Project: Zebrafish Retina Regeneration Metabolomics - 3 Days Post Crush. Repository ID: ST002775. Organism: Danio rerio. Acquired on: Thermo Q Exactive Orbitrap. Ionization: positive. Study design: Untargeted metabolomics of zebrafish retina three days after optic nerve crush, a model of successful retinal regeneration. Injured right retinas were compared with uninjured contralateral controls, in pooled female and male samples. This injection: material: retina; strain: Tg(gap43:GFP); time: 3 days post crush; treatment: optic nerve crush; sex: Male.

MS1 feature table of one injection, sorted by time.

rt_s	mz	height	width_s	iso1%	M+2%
13	163.133	5.1e5	6	-	-
17	163.133	5.2e5	15	-	-
30	137.107	1.9e5	12	-	-
38	663.453	3.3e5	3	-	-
39	149.060	2.0e6	9	-	-
39	161.096	1.7e6	6	-	-
39	81.070	1.5e6	5	-	-
39	208.072	1.1e6	5	-	-
39	193.159	9.0e5	7	-	-
39	253.180	6.6e5	17	-	-
40	232.097	3.0e6	4	-	-
40	113.060	2.7e6	7	-	-
40	222.112	2.6e6	4	-	-
40	75.023	1.7e6	4	-	-
40	163.075	1.6e6	7	-	-
40	211.133	1.6e6	10	-	-
40	229.143	1.6e6	8	-	-
40	282.144	1.5e6	4	-	-
40	136.039	1.5e6	3	-	-
40	165.079	1.3e6	5	-	-
40	318.191	1.2e6	7	-	-
40	121.028	1.0e6	4	-	-
40	260.128	9.7e5	5	-	-
40	153.127	9.0e5	6	-	-
40	118.065	8.7e5	4	-	-
40	151.112	6.7e5	17	-	-
40	333.300	5.9e5	7	-	-
40	137.132	4.5e5	7	-	-
40	336.311	4.2e5	13	-	-
40	267.172	3.6e5	4	-	-
41	230.079	2.9e6	4	-	-
41	182.081	2.7e6	6	-	-
41	382.186	2.6e6	6	-	-
41	196.097	2.3e6	5	-	-
41	307.105	2.2e6	3	-	-
41	173.081	2.1e6	7	-	-
41	366.321	2.0e6	4	-	-
41	94.066	2.0e6	4	-	-
41	263.121	1.8e6	4	-	-
41	277.083	1.8e6	4	-	-
